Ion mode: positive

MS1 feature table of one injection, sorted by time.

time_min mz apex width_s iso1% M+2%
6.70 389.221 7.7e3 3 18 -
6.70 265.253 6.8e3 3 27 44
6.70 345.195 4.9e3 4 - -
6.70 172.111 4.6e3 3 - -
6.70 366.320 4.4e3 3 - -
6.70 311.275 3.4e3 3 - -
6.71 343.223 1.2e4 3 20 -
6.71 394.349 7.7e3 3 27 -
6.71 380.248 5.1e3 3 19 -
6.72 228.233 1.6e4 3 - -
6.72 464.534 9.6e3 3 - -
6.73 678.475 8.1e3 4 35 -
6.73 273.663 5.5e3 4 - -
6.73 482.228 3.6e3 4 - -
6.74 648.429 7.0e3 4 37 -
6.74 634.449 1.0e4 4 36 11
6.74 426.357 7.3e3 4 - -
6.75 506.357 6.8e3 4 - -
6.75 231.904 3.2e3 2 - -
6.76 261.130 4.1e3 8 - -
6.76 595.381 3.1e3 5 39 -
6.77 590.426 1.2e4 4 31 -
6.77 604.405 5.5e3 4 30 -
6.77 437.195 3.7e3 18 - -
6.77 494.320 1.3e4 5 21 10
6.78 255.942 6.9e3 2 - -
6.78 551.357 4.0e3 2 33 -
6.78 117.958 3.4e3 137 - -
6.79 546.400 1.2e4 4 29 -
6.79 677.338 7.2e3 3 38 16
6.79 512.310 3.5e3 3 - -
6.80 534.392 6.1e3 4 31 -
6.80 560.379 5.0e3 4 33 -
6.80 536.371 1.1e4 4 - -
6.80 507.327 7.2e3 2 - -
6.80 261.127 4.3e3 3 - -
6.80 173.132 3.3e3 3 - -
6.80 218.151 3.3e3 37 - -
6.81 502.373 9.1e3 4 24 -
6.81 458.345 5.2e3 4 25 -
6.81 226.157 3.3e3 3 - -
6.82 463.302 7.6e3 5 - -
6.82 151.034 4.0e3 16 - -
6.83 450.285 5.9e3 2 - -
6.83 313.273 1.0e4 6 20 -
6.83 419.275 8.8e3 4 24 -
6.83 507.268 7.4e3 5 - -
6.83 523.231 7.1e3 7 - -
6.83 472.396 5.4e3 3 31 -
6.84 375.249 7.3e3 5 - -
6.84 262.123 6.2e3 3 - -
6.85 360.361 1.1e4 3 25 -
6.85 245.635 6.8e3 3 31 -
6.85 454.327 4.2e3 2 21 -
6.85 474.294 7.0e3 3 24 20
6.86 496.375 6.8e3 3 24 -
6.86 346.269 5.7e3 3 - -
6.86 447.215 3.1e3 3 - -
6.86 428.745 6.8e3 2 - -
6.86 324.288 5.5e3 3 21 -
6.86 722.510 3.9e3 2 54 -
6.86 574.386 3.2e3 3 - -
6.86 391.284 3.2e3 3 - -
6.87 722.517 3.9e3 4 52 -
6.88 480.306 5.2e3 3 19 -
6.88 504.305 1.4e4 3 25 -
6.88 260.641 1.3e4 3 - -
6.88 520.270 6.7e3 3 - -
6.88 477.227 5.2e3 3 - -
6.89 330.247 4.8e3 3 - -
6.89 440.370 3.5e3 3 - -
6.90 281.662 1.7e4 3 27 -
6.90 546.353 1.6e4 3 25 -
6.90 490.328 4.4e3 4 - -
6.91 104.106 1.9e4 3 6 -
6.91 399.769 1.2e4 62 - -
6.91 476.369 5.8e3 2 - -
6.91 608.324 4.4e3 3 - -
6.91 454.607 4.0e3 2 - -
6.94 312.361 9.7e3 3 - -
6.94 398.764 3.1e3 9 - -
6.94 337.104 4.2e3 68 26 -
6.94 354.286 3.3e3 18 - -
6.95 471.332 3.2e3 22 - -
6.96 538.345 3.4e3 7 - -
6.96 478.328 9.3e3 6 24 -
6.96 400.274 5.0e3 23 - -
6.96 229.139 4.9e3 24 - -
6.96 400.378 4.5e3 3 31 -
6.97 309.203 9.5e3 3 - -
6.97 297.239 3.8e3 5 - -
6.98 225.911 1.0e4 61 - -
6.98 788.611 6.6e3 19 - -
6.99 412.777 4.5e3 32 - -
6.99 669.415 4.0e3 19 - -
6.99 762.586 4.6e3 12 - -
6.99 508.338 3.8e3 4 - -
6.99 445.331 3.2e3 4 - -
7.00 441.185 1.1e4 2 17 -
7.00 450.289 4.9e3 14 - -
7.00 425.426 5.8e3 2 - -
7.01 198.940 1.4e4 1 - -
7.01 321.213 1.3e4 2 - -
7.01 101.950 1.2e4 2 - -
7.01 231.909 8.1e3 3 - -
7.02 448.289 9.0e3 3 - -
7.02 403.232 4.5e3 3 - -
7.02 329.160 3.2e3 3 - -
7.02 566.276 2.0e4 3 - -
7.02 780.547 1.8e4 3 40 -
7.02 261.650 1.1e4 3 - -
7.02 867.538 1.0e4 3 39 -
7.02 588.257 8.4e3 3 - -
7.02 806.560 8.3e3 5 41 -
7.02 583.265 7.3e3 4 25 -
7.02 302.615 6.9e3 4 - -
7.02 550.386 6.5e3 3 33 -
7.02 572.369 5.9e3 2 - -
7.02 377.236 5.8e3 2 - -
7.02 798.541 5.1e3 3 - -
7.02 804.547 4.8e3 3 - -
7.02 495.235 4.3e3 4 - -
7.02 768.580 4.3e3 4 - -
7.02 620.191 4.3e3 4 41 -
7.02 605.246 4.2e3 4 - -
7.02 893.554 4.1e3 3 56 -
7.02 666.472 3.4e3 7 - -
7.02 778.534 3.3e3 3 - -
7.02 579.269 3.3e3 4 - -
7.02 367.184 3.3e3 4 45 -
7.02 794.596 3.1e3 2 - -
7.03 518.254 1.5e4 4 21 -
7.03 963.635 1.4e4 2 46 -
7.03 273.163 1.2e4 4 - -
7.03 520.772 8.2e3 3 - -
7.03 512.282 6.4e3 3 68 -
7.03 985.609 6.0e3 3 58 -
7.03 529.253 5.9e3 2 58 -
7.03 493.809 5.9e3 3 - -
7.03 754.532 5.9e3 4 35 -
7.03 756.552 5.4e3 9 - -
7.03 271.984 5.2e3 3 - -
7.03 760.925 4.7e3 2 86 -
7.03 252.649 4.7e3 3 44 -
7.03 611.923 3.8e3 4 74 -
7.03 640.429 3.1e3 3 83 -
7.03 310.310 2.4e4 3 20 -
7.03 504.534 1.3e4 2 - -
7.03 483.945 1.1e4 2 - -
7.03 500.243 9.4e3 3 - -
7.03 464.535 7.5e3 2 - -
7.03 290.138 7.5e3 4 - -
7.03 421.268 5.7e3 3 26 -
7.03 177.956 3.9e3 6 - -
7.03 459.217 3.9e3 4 - -
7.03 530.254 3.7e3 3 - -
7.04 273.670 6.5e3 1 - -
7.04 370.363 5.9e3 3 30 -
7.04 781.951 3.3e3 2 35 -
7.05 514.334 1.0e4 3 67 -
7.05 541.292 6.8e3 3 54 -
7.05 531.306 5.6e3 2 54 -
7.05 515.347 4.5e3 3 - -
7.05 631.327 2.1e4 3 24 -
7.05 646.278 1.3e4 3 45 18
7.05 526.023 1.3e4 2 - -
7.05 546.774 1.2e4 2 - -
7.05 530.378 8.1e3 3 - -
7.06 506.360 2.2e4 3 28 -
7.06 282.673 1.4e4 2 - -
7.06 592.344 6.4e3 4 41 23
7.06 294.188 6.2e3 3 49 -
7.06 303.193 4.9e3 3 46 -
7.06 552.331 4.1e3 2 49 -
7.06 630.303 3.8e3 3 - -
7.06 554.333 3.5e3 2 81 -
7.06 290.669 2.4e4 4 35 -
7.06 625.310 1.0e4 3 - -
7.06 614.336 6.0e3 3 35 -
7.06 626.301 5.7e3 3 25 23
7.06 315.650 5.2e3 3 38 -
7.06 332.625 5.0e3 3 38 -
7.06 311.165 4.2e3 3 - -
7.06 291.680 4.0e3 4 - -
7.06 535.356 3.7e3 3 106 -
7.06 471.325 3.1e3 2 - -
7.07 323.639 1.2e4 3 31 -
7.07 735.415 9.9e3 3 39 -
7.07 442.389 7.4e3 3 30 -
7.07 467.296 5.7e3 3 - -
7.07 376.318 5.4e3 4 28 -
7.07 600.400 3.6e3 3 - -
7.08 468.440 8.7e3 3 33 -
7.08 354.282 3.6e3 8 - -
7.08 383.278 3.2e3 8 - -
7.08 355.283 8.7e3 3 31 -
7.10 339.289 8.2e3 9 - -
7.10 239.966 3.5e3 8 - -
7.10 429.320 3.2e3 3 - -
7.11 475.280 7.3e3 7 - -
7.11 280.266 3.2e3 3 - -
7.11 115.963 8.0e3 153 - -
7.11 280.263 3.3e3 4 - -
7.11 549.246 3.1e3 5 - -
7.12 297.239 5.5e3 4 - -
7.12 229.139 4.9e3 3 - -
7.12 385.291 4.6e3 4 - -
7.13 273.646 9.3e3 3 - -
7.13 341.266 9.2e3 3 18 -
7.13 400.273 5.4e3 10 - -
7.13 503.243 5.3e3 3 - -
7.13 530.321 1.7e4 3 23 -
7.13 490.328 7.1e3 3 25 -
7.13 367.318 6.4e3 3 27 -
7.14 724.528 4.5e3 4 - -
7.14 756.540 3.6e3 5 - -
7.14 403.283 3.3e3 3 - -
7.14 413.270 6.2e3 27 - -
7.14 229.142 5.4e3 3 - -
7.15 398.761 3.1e3 19 - -
7.15 294.670 1.8e4 3 33 -
7.15 344.261 7.1e3 5 19 -
7.15 634.339 4.3e3 3 40 -
7.16 371.766 7.4e3 57 - -
7.16 445.333 3.1e3 6 - -
7.16 412.777 5.3e3 32 - -
7.17 472.359 4.1e3 19 - -
7.17 362.245 3.8e3 2 - -
7.18 229.139 5.0e3 2 - -
7.18 478.327 6.8e3 11 - -
7.19 125.084 8.4e3 28 - -
7.19 706.530 5.3e3 5 45 -
7.19 437.191 4.1e3 27 - -
7.19 261.130 5.7e3 4 - -
7.19 485.114 3.8e3 3 42 -
7.19 790.554 3.1e3 50 35 -
7.19 138.103 3.1e3 14 - -
7.21 341.178 8.2e3 3 20 -
7.21 383.279 3.2e3 4 - -
7.21 282.635 8.3e3 9 - -
7.21 354.289 4.5e3 3 - -
7.22 341.305 9.7e3 11 - -
7.22 564.261 6.9e3 8 - -
7.22 567.272 6.2e3 4 24 -
7.22 261.646 5.7e3 4 - -
7.22 709.484 3.5e3 2 - -
7.22 485.302 1.7e4 3 52 -
7.22 522.248 1.6e4 3 27 48
7.22 448.317 7.5e3 3 - -
7.22 756.551 6.7e3 4 - -
7.22 502.260 6.2e3 3 28 -
7.22 300.292 4.7e3 3 - -
7.22 450.329 4.7e3 1 - -
7.22 282.143 4.7e3 4 - -
7.22 807.569 4.1e3 10 - -
7.22 506.293 4.0e3 3 - -
7.22 778.536 3.9e3 3 39 -
7.22 271.616 3.6e3 3 - -
7.22 666.477 3.6e3 12 - -
7.22 551.293 3.3e3 2 51 -
7.23 466.832 2.4e4 2 32 -
7.23 445.268 1.2e4 3 19 -
7.23 550.282 9.4e3 2 - -
7.23 484.250 9.4e3 3 - -
7.23 312.325 9.2e3 3 24 -
7.23 751.396 8.4e3 3 44 17
7.23 867.540 8.4e3 4 49 -
7.23 727.562 7.5e3 4 28 -
7.23 534.301 6.5e3 3 37 23
7.23 388.391 6.4e3 3 29 -
7.23 392.290 5.9e3 4 28 -
7.23 572.261 5.0e3 2 31 -
7.23 463.256 4.8e3 5 - -
7.23 283.137 4.4e3 2 - -
7.23 969.595 3.9e3 3 47 -
7.23 477.315 3.4e3 2 64 -
7.23 741.533 3.4e3 4 54 -
7.23 488.538 3.3e3 2 - -
7.24 768.577 5.2e3 9 43 -
7.24 354.283 4.6e3 3 - -
7.24 274.171 3.3e3 3 - -
7.24 655.906 3.2e3 4 78 -
7.24 530.359 1.7e4 3 26 -
7.24 548.295 1.4e4 12 24 -
7.24 273.663 4.5e3 4 - -
7.24 709.490 4.1e3 40 - -
7.25 733.401 9.1e3 3 41 -
7.25 379.283 8.1e3 3 - -
7.25 401.268 6.8e3 4 - -
7.25 209.122 4.0e3 3 - -
7.25 767.397 3.5e3 2 45 -
7.26 274.673 1.2e4 3 - -
7.26 104.106 2.1e4 4 5 -
7.26 445.122 5.6e3 2 43 -
7.26 374.301 4.5e3 4 - -
7.27 279.096 1.4e4 4 - -
7.27 282.277 5.3e3 4 - -
7.27 472.366 3.9e3 1 - -
7.28 335.149 4.6e3 3 - -
7.28 427.304 4.5e3 16 - -
7.29 317.177 8.0e3 3 19 -
7.29 427.310 4.1e3 2 - -
7.30 167.987 3.6e3 67 - -
7.30 751.411 1.8e4 3 37 -
7.31 265.650 3.1e3 4 - -
7.32 514.327 9.2e3 3 - -
7.32 756.547 7.0e3 9 - -
7.32 493.323 2.0e4 3 - -
7.32 143.959 7.2e3 26 - -
7.33 377.266 1.3e4 3 23 -
7.33 439.236 8.4e3 3 25 -
7.33 340.393 6.8e3 4 - -
7.33 400.273 5.3e3 16 - -
7.33 437.188 3.9e3 3 - -
7.33 263.237 1.4e4 3 - -
7.33 337.273 1.4e4 3 - -
7.33 536.408 9.2e3 3 - -
7.33 355.283 8.1e3 5 37 -
7.33 245.227 6.4e3 3 - -
7.33 508.435 5.1e3 3 - -
7.33 197.622 3.2e3 3 - -
7.34 538.342 4.3e3 18 - -
7.34 319.196 3.6e3 4 - -
7.34 534.390 3.1e3 13 - -
7.35 733.405 5.2e3 3 52 -
7.36 437.194 4.9e3 7 - -
7.36 184.985 9.5e3 32 - -
7.36 665.469 6.3e3 3 - -
7.36 398.300 3.5e3 3 - -
7.37 344.262 9.1e3 3 21 11
7.37 326.306 7.6e3 5 - -
7.37 311.255 3.2e3 7 - -
7.37 229.139 6.3e3 10 - -
7.37 398.761 3.1e3 16 - -
7.38 201.975 3.4e3 60 - -
7.38 504.344 4.3e3 16 32 -
7.39 472.366 4.9e3 4 36 -
7.39 372.272 3.7e3 34 35 -
7.39 133.063 4.4e3 102 - -
7.39 305.248 3.1e3 2 - -
7.40 461.284 3.2e3 4 - -
7.41 735.415 1.3e4 3 41 -
7.41 217.104 7.6e3 39 - -
7.41 496.338 6.9e3 3 22 -
7.41 768.570 4.2e3 2 - -
7.41 751.394 3.1e3 2 - -
7.41 478.327 7.9e3 17 26 -
7.41 516.385 4.1e3 20 41 -
7.42 383.205 3.7e3 9 - -
7.42 362.238 4.0e3 22 - -
7.42 515.357 3.1e3 8 - -
7.43 538.382 7.6e3 3 29 -
7.44 514.324 5.1e3 5 - -
7.44 709.496 3.9e3 6 32 -
7.44 560.371 3.8e3 2 - -
7.44 384.306 3.2e3 18 - -
7.45 730.532 7.7e3 11 - -
7.46 563.348 5.4e3 3 38 16
7.46 518.360 1.6e4 3 26 -
7.46 351.218 1.4e4 3 31 -
7.46 435.181 6.7e3 3 - -
7.46 536.407 5.3e3 4 - -
7.46 383.167 5.1e3 1 24 -
7.46 453.159 3.3e3 4 - -
7.46 247.167 3.1e3 10 - -
7.47 293.224 6.3e3 2 22 -
7.47 480.344 4.4e3 5 - -
7.47 794.595 4.4e3 20 - -
7.47 280.095 3.6e3 4 - -
7.47 229.142 6.6e3 9 - -
7.47 247.170 3.6e3 3 - -
7.49 562.418 6.3e3 3 - -
7.49 378.297 6.1e3 5 20 -
7.49 679.414 5.7e3 2 48 -
7.49 111.091 3.4e3 14 - -
7.50 166.106 4.1e3 35 - -
7.50 256.263 1.8e4 4 17 -
7.50 149.082 4.7e3 37 - -
7.50 560.410 3.2e3 23 - -
7.51 321.214 1.2e4 2 - -
7.51 241.885 8.4e3 1 - -
7.51 151.034 7.8e3 2 - -
7.51 100.112 3.3e3 2 - -
7.51 77.038 3.1e3 2 - -
7.51 669.415 5.8e3 30 - -
7.51 472.360 5.7e3 17 - -
7.51 355.282 5.3e3 4 - -
7.51 516.383 4.3e3 4 - -
7.51 437.195 4.2e3 4 - -
7.51 359.241 4.1e3 5 - -
7.52 343.287 1.8e4 20 12 -
7.52 666.479 3.4e3 8 - -
7.52 628.536 3.3e3 32 - -
7.52 833.582 4.3e3 11 - -
7.53 400.767 3.4e3 10 41 -
7.54 370.276 3.7e3 11 - -
7.54 255.232 3.7e3 3 - -
7.54 311.153 8.8e3 2 - -
7.54 352.179 8.7e3 2 - -
7.54 219.210 7.8e3 3 21 -
